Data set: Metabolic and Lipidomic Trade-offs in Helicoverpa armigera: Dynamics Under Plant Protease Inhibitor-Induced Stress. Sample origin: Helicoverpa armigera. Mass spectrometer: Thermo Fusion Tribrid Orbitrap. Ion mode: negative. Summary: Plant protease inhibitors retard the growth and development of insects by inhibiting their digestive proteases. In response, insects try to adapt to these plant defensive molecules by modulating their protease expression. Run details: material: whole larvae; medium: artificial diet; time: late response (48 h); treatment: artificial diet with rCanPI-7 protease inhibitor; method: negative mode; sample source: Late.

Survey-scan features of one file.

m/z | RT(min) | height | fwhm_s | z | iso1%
1193.5596 | 2.68 | 9.7e3 | 20 | 1 | 57
506.2902 | 2.71 | 3.0e4 | 16 | 1 | 26
612.3300 | 2.71 | 2.8e4 | 18 | 1 | 33
605.3362 | 2.71 | 1.5e4 | 32 | - | -
816.5773 | 2.71 | 1.3e4 | 18 | 1 | 44
492.2692 | 2.71 | 9.6e3 | 21 | - | -
548.3015 | 2.71 | 9.4e3 | 34 | - | -
590.3477 | 2.74 | 4.4e4 | 21 | 1 | 33
609.3310 | 2.74 | 2.2e4 | 28 | - | -
716.2814 | 2.74 | 2.1e4 | 21 | 1 | 25
365.2314 | 2.74 | 1.8e4 | 16 | - | -
665.2940 | 2.74 | 1.7e4 | 25 | 1 | 48
590.2727 | 2.74 | 1.4e4 | 21 | 1 | 38
596.2390 | 2.74 | 1.0e4 | 27 | - | -
593.3172 | 2.74 | 9.6e3 | 20 | - | -
1042.5372 | 2.74 | 9.6e3 | 21 | - | -
634.3532 | 2.74 | 9.4e3 | 21 | - | -
407.3080 | 2.77 | 2.7e4 | 14 | - | -
628.2290 | 2.77 | 2.4e4 | 21 | 1 | 28
762.2779 | 2.77 | 2.2e4 | 23 | 1 | 36
992.6098 | 2.77 | 2.0e4 | 9 | 1 | 48
620.3387 | 2.77 | 1.5e4 | 21 | 1 | 39
605.2390 | 2.77 | 1.5e4 | 23 | - | -
1111.5240 | 2.77 | 1.3e4 | 21 | 1 | 49
984.5538 | 2.77 | 1.2e4 | 23 | 1 | 73
577.2758 | 2.77 | 1.1e4 | 25 | - | -
574.2456 | 2.77 | 1.0e4 | 27 | - | -
542.2518 | 2.77 | 1.0e4 | 35 | - | -
470.2611 | 2.77 | 1.0e4 | 25 | - | -
553.2710 | 2.80 | 7.6e4 | 20 | 1 | 28
768.2947 | 2.80 | 6.9e4 | 18 | 1 | 27
551.2998 | 2.80 | 4.7e4 | 11 | 1 | 27
674.2252 | 2.80 | 4.4e4 | 20 | 1 | 30
520.3046 | 2.80 | 4.1e4 | 14 | 1 | 35
534.2375 | 2.80 | 3.6e4 | 21 | - | -
836.2820 | 2.80 | 3.2e4 | 16 | 1 | 32
622.2903 | 2.80 | 3.2e4 | 18 | 1 | 32
742.2126 | 2.80 | 2.5e4 | 21 | 1 | 27
602.2251 | 2.80 | 2.1e4 | 18 | 1 | 29
578.3185 | 2.80 | 2.1e4 | 12 | - | -
387.1149 | 2.80 | 2.0e4 | 38 | - | -
696.2160 | 2.80 | 1.8e4 | 20 | - | -
830.2660 | 2.80 | 1.7e4 | 16 | - | -
733.4185 | 2.80 | 1.7e4 | 18 | 1 | 51
561.2583 | 2.80 | 1.6e4 | 14 | - | -
1199.5762 | 2.80 | 1.6e4 | 14 | - | -
810.2001 | 2.80 | 1.6e4 | 18 | - | -
784.2689 | 2.80 | 1.5e4 | 18 | - | -
1001.6137 | 2.80 | 1.5e4 | 11 | 1 | 78
679.2428 | 2.80 | 1.4e4 | 21 | - | -
904.2695 | 2.80 | 1.2e4 | 21 | 1 | 74
686.3962 | 2.80 | 1.0e4 | 30 | - | -
680.2418 | 2.83 | 9.6e4 | 18 | 1 | 29
543.2671 | 2.83 | 6.3e4 | 23 | - | -
748.2294 | 2.83 | 4.5e4 | 16 | 1 | 25
611.3268 | 2.83 | 3.6e4 | 23 | - | -
629.3159 | 2.83 | 3.6e4 | 11 | 1 | 33
611.2549 | 2.83 | 3.0e4 | 20 | - | -
816.2172 | 2.83 | 2.4e4 | 14 | 1 | 29
404.2578 | 2.83 | 1.9e4 | 16 | - | -
690.2779 | 2.83 | 1.5e4 | 20 | 1 | 41
658.3278 | 2.83 | 1.3e4 | 32 | - | -
465.2499 | 2.83 | 1.2e4 | 20 | - | -
536.2363 | 2.83 | 1.1e4 | 28 | - | -
884.2050 | 2.83 | 1.0e4 | 18 | - | -
764.2035 | 2.83 | 1.0e4 | 21 | - | -
533.2377 | 2.83 | 9.9e3 | 18 | - | -
898.2525 | 2.83 | 9.4e3 | 14 | - | -
604.3320 | 2.86 | 4.5e4 | 21 | - | -
622.3430 | 2.86 | 4.0e4 | 23 | 1 | 37
812.5615 | 2.86 | 3.7e4 | 9 | 1 | 43
424.1561 | 2.86 | 2.9e4 | 14 | 1 | 21
395.1536 | 2.86 | 1.9e4 | 16 | - | -
670.2133 | 2.86 | 1.6e4 | 20 | - | -
621.2578 | 2.86 | 1.5e4 | 30 | - | -
407.1887 | 2.86 | 1.5e4 | 19 | - | -
507.3151 | 2.86 | 1.0e4 | 23 | - | -
372.2758 | 2.89 | 8.4e4 | 14 | 1 | 25
440.1516 | 2.89 | 3.0e4 | 11 | 1 | 23
362.2470 | 2.89 | 2.5e4 | 19 | - | -
502.2952 | 2.89 | 1.6e4 | 21 | - | -
268.7793 | 2.89 | 1.6e4 | 32 | - | -
434.2533 | 2.89 | 1.5e4 | 16 | - | -
364.2442 | 2.89 | 1.4e4 | 9 | - | -
396.1616 | 2.89 | 9.8e3 | 21 | - | -
360.1022 | 2.89 | 9.8e3 | 41 | - | -
578.3465 | 2.92 | 2.5e4 | 14 | - | -
1195.6399 | 2.92 | 1.3e4 | 12 | 1 | 67
270.7791 | 2.92 | 1.2e4 | 30 | - | -
381.2321 | 2.92 | 1.2e4 | 18 | - | -
1059.6642 | 2.95 | 6.7e4 | 12 | 1 | 53
738.2771 | 2.95 | 3.6e4 | 16 | 1 | 44
1039.5999 | 2.95 | 3.4e4 | 16 | 1 | 61
1127.6515 | 2.95 | 2.6e4 | 12 | 1 | 68
592.3037 | 2.95 | 1.8e4 | 12 | - | -
813.2848 | 2.95 | 1.8e4 | 18 | 1 | 49
760.2676 | 2.95 | 1.6e4 | 16 | - | -
746.2995 | 2.95 | 1.3e4 | 23 | - | -
1035.6639 | 2.98 | 1.1e5 | 12 | 1 | 58
480.3097 | 2.98 | 1.0e5 | 14 | 1 | 23
971.6119 | 2.98 | 9.7e4 | 14 | 1 | 54
670.2893 | 2.98 | 4.7e4 | 18 | 1 | 30
1103.6512 | 2.98 | 4.6e4 | 12 | 1 | 59
692.2801 | 2.98 | 2.6e4 | 18 | 1 | 30
1107.5873 | 2.98 | 2.3e4 | 16 | - | -
980.6160 | 2.98 | 1.6e4 | 12 | 1 | 38
654.3111 | 2.98 | 1.5e4 | 16 | - | -
1175.5743 | 2.98 | 1.4e4 | 14 | 1 | 54
1017.6178 | 2.98 | 1.2e4 | 12 | 1 | 54
592.2917 | 2.98 | 1.0e4 | 16 | - | -
530.3023 | 3.01 | 8.5e4 | 16 | 1 | 25
540.3557 | 3.01 | 3.6e4 | 14 | - | -
624.2928 | 3.01 | 2.8e4 | 16 | 1 | 27
1171.6390 | 3.01 | 2.5e4 | 11 | 1 | 58
874.2517 | 3.01 | 1.7e4 | 18 | - | -
540.2937 | 3.01 | 1.5e4 | 12 | - | -
802.2532 | 3.01 | 9.9e3 | 18 | - | -
754.2488 | 3.01 | 9.7e3 | 16 | - | -
598.2901 | 3.04 | 4.0e4 | 18 | 1 | 29
806.2644 | 3.04 | 3.1e4 | 16 | 1 | 34
540.3003 | 3.04 | 3.1e4 | 16 | - | -
666.2778 | 3.04 | 3.0e4 | 16 | 1 | 42
880.2688 | 3.04 | 2.3e4 | 18 | - | -
541.3085 | 3.04 | 2.2e4 | 12 | - | -
734.2651 | 3.04 | 1.5e4 | 18 | - | -
660.2917 | 3.04 | 1.2e4 | 14 | - | -
828.2551 | 3.04 | 1.2e4 | 16 | - | -
812.2814 | 3.07 | 5.4e4 | 18 | - | -
902.6253 | 3.07 | 3.5e4 | 19 | 1 | 54
409.2273 | 3.07 | 1.2e4 | 11 | - | -
948.2561 | 3.07 | 1.1e4 | 16 | - | -
890.5420 | 3.10 | 3.2e4 | 29 | - | -
409.2361 | 3.10 | 2.1e4 | 34 | - | -
402.2688 | 3.10 | 1.8e4 | 16 | - | -
970.6123 | 3.10 | 1.2e4 | 19 | - | -
878.6252 | 3.13 | 5.3e4 | 11 | 1 | 51
860.5785 | 3.13 | 3.4e4 | 11 | 1 | 58
378.9188 | 3.13 | 3.3e4 | 27 | - | -
581.2374 | 3.13 | 2.8e4 | 9 | 1 | 28
446.9062 | 3.13 | 2.5e4 | 12 | - | -
946.6122 | 3.13 | 2.4e4 | 11 | 1 | 79
528.2149 | 3.13 | 2.3e4 | 9 | - | -
452.9231 | 3.13 | 2.2e4 | 25 | - | -
874.5468 | 3.13 | 2.1e4 | 29 | 1 | 56
468.2694 | 3.13 | 2.1e4 | 9 | - | -
255.2332 | 3.13 | 2.0e4 | 29 | - | -
360.7151 | 3.13 | 2.0e4 | 32 | - | -
1014.5995 | 3.13 | 1.7e4 | 11 | 1 | 88
328.0986 | 3.13 | 1.7e4 | 11 | - | -
394.8913 | 3.13 | 1.6e4 | 16 | - | -
869.5826 | 3.13 | 1.5e4 | 9 | - | -
503.2402 | 3.13 | 1.5e4 | 11 | - | -
577.2257 | 3.13 | 1.5e4 | 9 | - | -
603.2286 | 3.13 | 1.5e4 | 11 | - | -
791.5923 | 3.13 | 1.4e4 | 9 | 1 | 55
299.0956 | 3.13 | 1.4e4 | 9 | - | -
260.8739 | 3.13 | 1.2e4 | 28 | - | -
950.5484 | 3.13 | 1.1e4 | 7 | - | -
587.2544 | 3.16 | 9.7e4 | 9 | 1 | 32
767.5918 | 3.16 | 5.0e4 | 12 | 1 | 43
655.2421 | 3.16 | 4.7e4 | 9 | 1 | 37
316.9480 | 3.16 | 4.4e4 | 16 | - | -
419.2688 | 3.16 | 3.4e4 | 12 | 1 | 26
441.2504 | 3.16 | 3.1e4 | 9 | - | -
513.2501 | 3.16 | 3.0e4 | 14 | 1 | 29
545.2761 | 3.16 | 2.9e4 | 17 | - | -
384.9351 | 3.16 | 2.9e4 | 25 | - | -
444.3336 | 3.16 | 2.8e4 | 12 | 1 | 27
789.5734 | 3.16 | 2.7e4 | 7 | 1 | 42
723.2298 | 3.16 | 2.6e4 | 9 | 1 | 42
509.2380 | 3.16 | 2.5e4 | 9 | - | -
649.2253 | 3.16 | 2.4e4 | 9 | - | -
248.9606 | 3.16 | 2.2e4 | 25 | - | -
310.9312 | 3.16 | 2.1e4 | 27 | - | -
467.2535 | 3.16 | 1.9e4 | 9 | - | -
717.2127 | 3.16 | 1.8e4 | 9 | - | -
882.5600 | 3.16 | 1.7e4 | 7 | 1 | 50
514.8933 | 3.16 | 1.7e4 | 11 | - | -
362.7145 | 3.16 | 1.7e4 | 35 | - | -
483.2172 | 3.16 | 1.7e4 | 9 | - | -
446.2877 | 3.16 | 1.6e4 | 12 | - | -
535.2408 | 3.16 | 1.5e4 | 11 | - | -
872.5313 | 3.16 | 1.4e4 | 65 | - | -
671.2165 | 3.16 | 1.3e4 | 9 | - | -
242.9436 | 3.16 | 1.3e4 | 27 | - | -
520.9104 | 3.16 | 1.2e4 | 16 | - | -
443.2473 | 3.16 | 1.2e4 | 9 | - | -
481.2687 | 3.16 | 1.1e4 | 9 | - | -
529.2811 | 3.16 | 1.1e4 | 12 | - | -
802.4893 | 3.16 | 1.1e4 | 33 | 1 | 49
347.1717 | 3.19 | 9.8e4 | 9 | 1 | 14
623.4541 | 3.19 | 6.5e4 | 56 | 1 | 42
625.4704 | 3.19 | 5.5e4 | 36 | - | -
387.2304 | 3.19 | 2.2e4 | 11 | - | -
495.3193 | 3.19 | 2.0e4 | 17 | - | -
891.5452 | 3.19 | 1.9e4 | 25 | 1 | 33
906.5368 | 3.19 | 1.8e4 | 18 | 1 | 54
445.2600 | 3.19 | 1.8e4 | 18 | 1 | 28
301.1663 | 3.19 | 1.5e4 | 13 | - | -
323.2593 | 3.19 | 1.3e4 | 12 | - | -
888.5259 | 3.19 | 1.3e4 | 63 | - | -
838.2973 | 3.22 | 4.7e4 | 5 | - | -
764.2934 | 3.22 | 4.6e4 | 47 | 1 | 28
972.6297 | 3.22 | 4.0e4 | 8 | - | -
383.3075 | 3.22 | 3.4e4 | 13 | 1 | 23
449.2687 | 3.22 | 3.3e4 | 15 | 1 | 17
397.2600 | 3.22 | 2.4e4 | 11 | - | -
1040.6166 | 3.22 | 2.3e4 | 8 | 1 | 93
718.2976 | 3.22 | 2.3e4 | 10 | - | -
704.3285 | 3.22 | 1.9e4 | 50 | - | -
538.3161 | 3.22 | 1.9e4 | 17 | - | -
1065.6166 | 3.22 | 1.9e4 | 8 | - | -
786.2843 | 3.22 | 1.7e4 | 6 | - | -
625.3101 | 3.22 | 1.5e4 | 50 | - | -
383.3126 | 3.22 | 1.2e4 | 17 | - | -
446.0895 | 3.22 | 1.1e4 | 13 | - | -
339.2546 | 3.22 | 1.0e4 | 29 | - | -
786.4946 | 3.22 | 9.6e3 | 43 | - | -
997.6296 | 3.27 | 4.3e4 | 13 | - | -
619.3214 | 3.27 | 3.4e4 | 24 | 1 | 33
583.3371 | 3.27 | 2.2e4 | 36 | 1 | 39
1129.6690 | 3.27 | 2.1e4 | 15 | 1 | 65
680.3274 | 3.27 | 2.1e4 | 24 | - | -
618.3211 | 3.27 | 2.0e4 | 24 | - | -
1085.6813 | 3.27 | 2.0e4 | 11 | 1 | 56
626.3039 | 3.27 | 1.6e4 | 10 | - | -
608.3583 | 3.27 | 1.1e4 | 17 | - | -
618.3080 | 3.27 | 1.1e4 | 41 | - | -
1145.6566 | 3.27 | 1.1e4 | 10 | - | -
711.2710 | 3.27 | 1.0e4 | 18 | - | -
567.3207 | 3.29 | 7.8e4 | 18 | 1 | 17
696.3060 | 3.29 | 7.1e4 | 31 | 1 | 40
650.3092 | 3.29 | 4.4e4 | 29 | 1 | 29
380.2817 | 3.29 | 2.3e4 | 17 | - | -
626.4735 | 3.29 | 2.0e4 | 38 | 1 | 31
928.6426 | 3.29 | 1.8e4 | 13 | 1 | 65
540.3565 | 3.29 | 1.8e4 | 15 | - | -
712.2782 | 3.29 | 1.6e4 | 20 | - | -
1077.6695 | 3.29 | 1.5e4 | 15 | 1 | 73
596.3594 | 3.29 | 1.4e4 | 15 | - | -
955.5828 | 3.29 | 1.4e4 | 11 | - | -
671.4179 | 3.29 | 1.1e4 | 20 | - | -
714.2787 | 3.29 | 1.0e4 | 27 | - | -
567.3129 | 3.32 | 2.9e4 | 15 | 1 | 56
478.3390 | 3.32 | 1.7e4 | 22 | - | -
760.2421 | 3.32 | 1.1e4 | 13 | - | -
973.6298 | 3.34 | 1.0e5 | 15 | 1 | 55
862.5955 | 3.34 | 9.5e4 | 15 | 1 | 52
590.3228 | 3.34 | 9.1e4 | 15 | 1 | 27
566.3913 | 3.34 | 5.7e4 | 11 | 1 | 17
479.2750 | 3.34 | 5.3e4 | 22 | - | -
479.3158 | 3.34 | 3.5e4 | 24 | - | -
566.3021 | 3.34 | 3.3e4 | 13 | 1 | 34
931.5827 | 3.34 | 2.3e4 | 15 | 1 | 44
566.2942 | 3.34 | 2.2e4 | 11 | - | -
601.3395 | 3.34 | 2.0e4 | 11 | - | -
1129.6024 | 3.34 | 1.9e4 | 17 | 1 | 65
886.5967 | 3.34 | 1.6e4 | 11 | 1 | 46
610.3756 | 3.34 | 1.6e4 | 18 | - | -
574.3262 | 3.34 | 1.5e4 | 13 | - | -
615.3536 | 3.34 | 1.4e4 | 15 | - | -
566.4125 | 3.34 | 1.3e4 | 24 | - | -
681.3295 | 3.34 | 1.1e4 | 15 | - | -
633.3652 | 3.34 | 1.1e4 | 14 | - | -
566.4272 | 3.37 | 1.3e4 | 18 | - | -
679.4066 | 3.37 | 1.0e4 | 12 | - | -
566.3096 | 3.40 | 3.6e4 | 18 | - | -
566.3983 | 3.40 | 2.9e4 | 20 | 1 | 33
570.3737 | 3.40 | 2.6e4 | 17 | - | -
562.3685 | 3.40 | 2.3e4 | 9 | - | -
475.2049 | 3.40 | 2.1e4 | 12 | - | -
481.4178 | 3.40 | 2.1e4 | 12 | 1 | 24
281.2488 | 3.43 | 8.4e4 | 24 | 1 | 19
979.5799 | 3.43 | 7.8e4 | 25 | 1 | 52
478.2642 | 3.43 | 3.5e4 | 17 | 1 | 48
478.3336 | 3.43 | 3.0e4 | 14 | - | -
1057.6035 | 3.43 | 1.5e4 | 40 | 1 | 63
478.2445 | 3.43 | 1.3e4 | 12 | - | -
624.2246 | 3.43 | 1.2e4 | 20 | - | -
1135.6195 | 3.46 | 6.6e4 | 32 | 1 | 56
608.2530 | 3.46 | 4.7e4 | 38 | 1 | 31
576.2721 | 3.46 | 1.6e4 | 34 | - | -
686.3075 | 3.46 | 1.1e4 | 45 | - | -
562.2584 | 3.49 | 2.2e4 | 39 | 1 | 26
428.2842 | 3.49 | 1.3e4 | 18 | - | -
325.2753 | 3.52 | 8.4e4 | 16 | 1 | 22
470.3499 | 3.52 | 6.6e4 | 14 | 1 | 28
1047.5672 | 3.52 | 2.8e4 | 28 | 1 | 57
488.3599 | 3.52 | 1.1e4 | 14 | - | -
537.2570 | 3.52 | 9.9e3 | 41 | - | -
409.2917 | 3.55 | 5.4e4 | 12 | 1 | 19
819.6233 | 3.55 | 5.1e4 | 11 | 1 | 58
910.5923 | 3.55 | 4.8e4 | 14 | 1 | 50
409.2950 | 3.55 | 4.6e4 | 11 | 1 | 23
998.6453 | 3.55 | 3.7e4 | 16 | - | -
521.3350 | 3.55 | 3.4e4 | 16 | 1 | 25
472.3043 | 3.55 | 2.6e4 | 16 | 1 | 28
554.2315 | 3.55 | 2.5e4 | 11 | - | -
1066.6321 | 3.55 | 2.5e4 | 21 | - | -
409.3285 | 3.55 | 1.8e4 | 19 | - | -
509.2328 | 3.55 | 1.3e4 | 12 | - | -
578.2186 | 3.55 | 1.3e4 | 36 | - | -
535.3508 | 3.55 | 1.1e4 | 18 | - | -
410.3244 | 3.55 | 9.3e3 | 11 | - | -
545.2828 | 3.58 | 9.1e4 | 26 | - | -
703.3258 | 3.58 | 8.0e4 | 56 | - | -
445.2843 | 3.58 | 5.5e4 | 12 | 1 | 29
978.5795 | 3.58 | 2.6e4 | 14 | - | -
467.2660 | 3.58 | 2.2e4 | 19 | 1 | 29
607.2540 | 3.58 | 1.6e4 | 25 | - | -
1134.6196 | 3.58 | 1.5e4 | 18 | - | -
675.2407 | 3.58 | 1.3e4 | 26 | - | -
494.2847 | 3.58 | 1.2e4 | 23 | - | -
493.2697 | 3.58 | 1.2e4 | 21 | - | -
841.6053 | 3.58 | 1.0e4 | 12 | - | -
694.2906 | 3.58 | 1.0e4 | 41 | - | -
299.2595 | 3.61 | 7.3e4 | 34 | 1 | 18
539.2658 | 3.61 | 1.9e4 | 21 | 1 | 29
630.2438 | 3.61 | 1.7e4 | 43 | - | -
1115.5546 | 3.61 | 1.5e4 | 28 | 1 | 48
1046.5678 | 3.61 | 1.1e4 | 21 | - | -
537.3287 | 3.64 | 8.2e4 | 18 | 1 | 31
342.2652 | 3.64 | 6.7e4 | 18 | 1 | 22
478.3152 | 3.64 | 6.1e4 | 11 | - | -
962.5776 | 3.64 | 3.8e4 | 11 | 1 | 71
473.2836 | 3.64 | 3.3e4 | 26 | 1 | 33
409.3207 | 3.64 | 2.0e4 | 21 | - | -
606.2370 | 3.64 | 1.2e4 | 39 | - | -
669.4014 | 3.67 | 1.5e4 | 19 | 1 | 47
1183.5420 | 3.67 | 1.0e4 | 30 | - | -
563.2737 | 3.70 | 1.5e4 | 32 | - | -
478.3147 | 3.73 | 4.1e4 | 16 | - | -
676.2402 | 3.73 | 3.3e4 | 46 | 1 | 31
619.3117 | 3.73 | 2.1e4 | 14 | - | -
728.3369 | 3.73 | 1.1e4 | 19 | - | -
748.3150 | 3.73 | 9.2e3 | 43 | - | -
504.3098 | 3.76 | 4.5e4 | 18 | 1 | 33
374.2912 | 3.76 | 2.5e4 | 12 | - | -
625.3361 | 3.76 | 2.0e4 | 32 | 1 | 41
660.3502 | 3.76 | 2.0e4 | 28 | 1 | 33
613.2698 | 3.79 | 4.1e4 | 34 | - | -
714.4722 | 3.79 | 3.5e4 | 30 | 1 | 35
692.2932 | 3.79 | 2.7e4 | 43 | 1 | 37
832.2805 | 3.79 | 2.5e4 | 37 | 1 | 32
681.2578 | 3.79 | 1.9e4 | 46 | - | -
698.2312 | 3.79 | 1.7e4 | 36 | - | -
749.2448 | 3.79 | 1.2e4 | 39 | - | -
660.2625 | 3.79 | 9.5e3 | 39 | - | -
762.2780 | 3.79 | 9.2e3 | 37 | - | -
717.4225 | 3.81 | 8.2e4 | 14 | 1 | 43
838.2967 | 3.81 | 5.8e4 | 37 | 1 | 31
624.3061 | 3.81 | 4.3e4 | 49 | - | -
818.2319 | 3.81 | 4.2e4 | 39 | - | -
536.2531 | 3.81 | 3.9e4 | 44 | - | -
744.2278 | 3.81 | 2.5e4 | 44 | 1 | 39
812.2149 | 3.81 | 2.1e4 | 27 | 1 | 28
900.2675 | 3.81 | 1.8e4 | 36 | 1 | 41
828.2677 | 3.81 | 1.4e4 | 32 | - | -
538.2502 | 3.81 | 1.3e4 | 43 | - | -
907.2869 | 3.81 | 1.2e4 | 37 | - | -
598.2548 | 3.81 | 1.1e4 | 39 | - | -
808.5659 | 3.81 | 1.1e4 | 12 | 1 | 76
766.2181 | 3.81 | 1.0e4 | 34 | - | -
368.2805 | 3.84 | 1.0e5 | 30 | 1 | 22
358.2519 | 3.84 | 7.6e4 | 16 | 1 | 21
599.3206 | 3.84 | 5.0e4 | 18 | 1 | 30
707.3937 | 3.84 | 4.5e4 | 16 | 1 | 39
671.4172 | 3.84 | 3.4e4 | 14 | 1 | 42
604.2404 | 3.84 | 2.6e4 | 46 | - | -
740.2154 | 3.84 | 1.6e4 | 30 | - | -
734.4126 | 3.84 | 1.2e4 | 9 | - | -
948.1893 | 3.84 | 1.2e4 | 46 | - | -
504.4062 | 3.84 | 1.1e4 | 16 | - | -
750.2441 | 3.87 | 6.2e4 | 30 | 1 | 34
622.3329 | 3.87 | 2.7e4 | 18 | 1 | 33
581.3153 | 3.87 | 2.0e4 | 39 | 1 | 39
426.1718 | 3.87 | 1.5e4 | 13 | - | -
880.2023 | 3.87 | 1.4e4 | 25 | - | -
831.3998 | 3.87 | 1.2e4 | 18 | 1 | 59
417.2858 | 3.87 | 9.8e3 | 34 | - | -
401.0864 | 3.90 | 3.3e4 | 14 | - | -
466.2940 | 3.90 | 3.3e4 | 48 | 1 | 29
329.0469 | 3.90 | 3.2e4 | 14 | - | -
886.2192 | 3.90 | 2.7e4 | 30 | 1 | 33
565.3357 | 3.90 | 2.3e4 | 70 | - | -
442.1666 | 3.90 | 2.0e4 | 18 | - | -
690.3215 | 3.90 | 1.5e4 | 18 | 1 | 34
639.3602 | 3.90 | 1.3e4 | 13 | - | -
437.0630 | 3.90 | 1.3e4 | 13 | - | -
257.2122 | 3.90 | 1.3e4 | 32 | - | -
525.3350 | 3.90 | 1.2e4 | 36 | - | -
373.2596 | 3.90 | 9.9e3 | 14 | - | -
758.3091 | 3.90 | 9.7e3 | 32 | - | -
854.2708 | 3.90 | 9.5e3 | 41 | - | -
350.2700 | 3.93 | 2.3e4 | 14 | 1 | 26
397.1687 | 3.93 | 1.3e4 | 16 | 1 | 41
954.2065 | 3.93 | 1.3e4 | 35 | - | -
968.2543 | 3.93 | 1.1e4 | 37 | 1 | 50
296.2311 | 3.96 | 3.4e4 | 51 | - | -
906.2839 | 3.96 | 3.2e4 | 41 | - | -
